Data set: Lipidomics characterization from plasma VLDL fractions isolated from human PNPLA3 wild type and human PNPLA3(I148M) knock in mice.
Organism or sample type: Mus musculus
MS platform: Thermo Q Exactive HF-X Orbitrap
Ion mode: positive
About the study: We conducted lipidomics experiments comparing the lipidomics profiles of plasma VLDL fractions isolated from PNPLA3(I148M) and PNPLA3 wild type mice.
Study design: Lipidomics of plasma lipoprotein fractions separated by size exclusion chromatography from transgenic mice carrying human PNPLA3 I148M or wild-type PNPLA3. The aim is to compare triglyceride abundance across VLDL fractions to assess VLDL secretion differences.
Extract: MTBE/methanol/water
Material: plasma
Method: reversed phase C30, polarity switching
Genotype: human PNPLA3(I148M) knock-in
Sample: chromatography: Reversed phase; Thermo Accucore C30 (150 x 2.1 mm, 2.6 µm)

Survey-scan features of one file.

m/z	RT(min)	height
429.319	7.41	9.3e4
266.223	7.41	9.0e4
339.139	7.48	1.2e5
478.410	7.50	1.4e5
437.361	7.51	2.1e5
930.580	7.51	1.1e5
791.689	7.56	1.7e5
213.171	7.56	9.9e4
720.652	7.57	1.1e5
220.935	7.59	1.2e5
429.319	7.60	1.1e5
679.635	7.62	2.9e5
701.548	7.62	1.1e5
740.700	7.63	9.4e4
224.927	7.63	9.0e4
726.611	7.64	1.6e5
309.130	7.64	1.1e5
785.688	7.64	1.0e5
706.642	7.64	1.0e5
470.420	7.66	2.2e5
492.403	7.66	1.6e5
684.661	7.66	1.5e5
770.717	7.66	1.2e5
719.608	7.66	9.5e4
251.223	7.66	9.2e4
726.692	7.67	1.1e5
201.123	7.67	1.0e5
760.696	7.70	1.2e5
222.135	7.72	9.1e4
320.036	7.78	9.2e4
337.198	7.78	9.1e4
327.202	7.81	9.7e4
266.196	7.82	9.0e4
333.152	7.84	1.1e5
225.196	7.84	9.7e4
478.410	7.85	1.5e5
265.091	7.85	1.1e5
256.087	7.88	1.0e5
458.339	7.88	9.1e4
227.212	7.90	9.2e4
267.193	7.91	9.4e4
321.204	7.92	9.1e4
271.176	7.92	9.0e4
293.270	7.94	9.6e4
355.368	7.98	9.1e4
231.120	8.00	1.2e5
432.238	8.00	1.0e5
306.031	8.06	1.0e5
255.145	8.07	1.2e5
291.253	8.07	9.3e4
381.340	8.10	9.9e4
552.197	8.13	1.6e5
333.240	8.15	9.7e4
442.301	8.16	1.2e5
419.315	8.17	2.3e5
441.298	8.22	3.0e5
361.327	8.25	1.2e5
675.677	8.25	1.0e5
256.154	8.26	1.1e5
211.093	8.26	9.4e4
312.326	8.28	3.5e5
230.175	8.29	1.0e5
306.031	8.29	1.0e5
385.292	8.29	9.1e4
697.657	8.35	9.9e4
220.935	8.35	9.1e4
307.249	8.37	9.7e4
444.324	8.37	9.1e4
225.065	8.38	1.1e5
689.524	8.38	1.0e5
458.339	8.38	1.0e5
313.162	8.38	1.0e5
327.202	8.38	1.0e5
265.091	8.38	9.8e4
751.633	8.40	3.0e5
223.070	8.40	2.5e5
404.331	8.40	1.4e5
381.340	8.40	9.5e4
277.069	8.41	1.6e5
256.087	8.41	1.0e5
710.686	8.44	1.1e5
209.165	8.46	1.2e5
709.682	8.51	1.8e5
697.658	8.53	1.1e5
240.181	8.56	9.3e4
378.321	8.56	9.0e4
361.327	8.57	1.3e5
781.188	8.59	1.2e5
225.196	8.66	9.3e4
347.058	8.71	9.3e4
262.238	8.74	1.0e5
242.161	8.74	9.1e4
256.087	8.82	9.5e4
656.510	8.85	9.8e4
240.171	8.87	9.1e4
211.093	8.93	9.1e4
448.400	8.94	1.0e5
333.153	8.99	9.6e4
220.935	9.02	1.0e5
204.134	9.03	9.8e4
328.285	9.16	9.9e4
294.939	9.22	1.2e5
225.196	9.27	9.1e4
363.154	9.34	9.0e4
291.272	9.36	9.8e4
516.426	9.46	9.2e4
447.345	9.47	1.6e5
405.125	9.50	1.4e5
328.284	9.52	1.0e5
226.099	9.53	9.6e4
626.216	9.59	2.0e5
512.504	9.59	1.9e5
248.124	9.64	1.3e5
340.358	9.64	1.2e5
353.193	9.64	1.1e5
786.632	9.68	2.6e5
255.145	9.68	1.1e5
238.166	9.68	9.4e4
249.146	9.77	1.1e5
291.253	9.80	1.1e5
850.252	9.84	3.0e5
851.252	9.84	2.6e5
333.153	9.86	9.2e4
255.075	9.87	9.1e4
769.609	9.89	1.1e5
546.488	9.96	1.0e5
219.086	10.02	9.2e4
409.372	10.04	9.1e4
487.361	10.09	1.2e5
786.632	10.11	2.9e5
335.255	10.11	9.1e4
322.253	10.12	3.2e5
546.285	10.12	1.0e5
263.186	10.14	9.5e4
288.922	10.17	2.3e5
356.909	10.18	1.6e5
353.230	10.18	9.4e4
746.659	10.20	1.8e5
305.029	10.21	9.4e4
432.238	10.24	9.9e4
681.582	10.26	2.2e5
577.567	10.26	9.1e4
674.620	10.29	3.7e5
528.499	10.29	1.3e5
240.181	10.29	9.9e4
695.549	10.29	9.8e4
281.160	10.29	9.0e4
240.171	10.29	9.0e4
211.093	10.30	1.1e5
216.146	10.31	1.4e5
730.652	10.31	9.3e4
639.583	10.36	2.0e5
343.224	10.36	9.4e4
322.253	10.39	1.3e5
381.340	10.42	1.1e5
407.335	10.43	9.2e4
265.177	10.45	9.1e4
480.551	10.46	1.2e5
266.223	10.46	9.3e4
577.567	10.48	9.4e4
424.897	10.49	9.3e4
335.219	10.51	9.5e4
307.188	10.52	1.1e5
531.408	10.57	2.0e5
337.138	10.57	1.0e5
240.190	10.58	9.7e4
332.331	10.60	9.0e4
226.099	10.61	1.1e5
320.036	10.61	1.0e5
494.476	10.64	2.2e5
287.183	10.64	1.0e5
204.134	10.65	9.0e4
272.185	10.67	9.0e4
210.085	10.73	9.0e4
517.257	10.76	1.1e5
378.321	10.76	9.9e4
246.120	10.76	9.4e4
265.177	10.77	9.9e4
684.612	10.79	3.0e5
705.591	10.79	3.0e5
266.138	10.79	1.0e5
293.197	10.80	9.4e4
771.673	10.80	9.3e4
229.105	10.82	1.1e5
225.160	10.82	9.1e4
235.191	10.82	9.1e4
874.558	10.86	1.2e5
700.235	10.86	9.0e4
201.123	10.91	9.3e4
663.640	10.92	1.5e5
804.606	10.93	9.6e4
219.086	10.93	9.2e4
264.181	10.95	1.1e5
689.524	10.95	9.7e4
800.592	10.95	9.0e4
536.166	10.96	1.3e5
266.147	11.01	1.2e5
535.502	11.01	9.2e4
700.235	11.05	1.6e5
340.332	11.07	1.1e5
